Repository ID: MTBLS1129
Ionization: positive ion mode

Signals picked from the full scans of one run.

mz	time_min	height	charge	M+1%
586.341	2.26	4.4e3	2	53
316.052	2.26	2.6e3	-	-
229.155	2.27	9.0e3	-	-
169.046	2.27	6.7e3	-	-
270.195	2.27	6.1e3	-	-
126.989	2.27	4.0e3	-	-
368.710	2.27	2.4e3	2	46
239.966	2.27	7.5e3	-	-
514.944	2.27	3.8e3	3	84
282.907	2.27	3.2e3	-	-
213.114	2.27	2.3e3	-	-
434.902	2.28	3.3e3	3	70
326.429	2.28	3.0e3	-	-
130.017	2.28	2.9e3	-	-
239.969	2.28	7.5e3	-	-
315.679	2.28	3.9e3	2	37
454.738	2.28	2.3e3	-	-
326.678	2.28	2.2e3	-	-
277.103	2.29	4.4e3	-	-
239.149	2.30	1.6e4	-	-
360.019	2.30	6.8e3	1	14
201.110	2.30	2.9e3	-	-
320.080	2.30	7.2e3	-	-
330.200	2.30	4.0e3	-	-
396.888	2.30	3.0e3	3	66
353.218	2.30	3.0e3	-	-
392.708	2.30	2.3e3	-	-
457.905	2.31	6.0e3	3	76
477.255	2.31	3.0e3	3	56
375.187	2.31	5.8e3	-	-
402.888	2.31	3.9e3	-	-
343.934	2.31	2.9e3	-	-
347.696	2.31	2.2e3	-	-
401.249	2.32	6.7e3	3	61
634.340	2.32	2.9e3	2	69
346.221	2.33	1.1e4	1	21
302.194	2.33	3.0e3	-	-
229.155	2.33	5.9e3	-	-
276.181	2.33	3.3e3	-	-
290.057	2.33	2.7e3	-	-
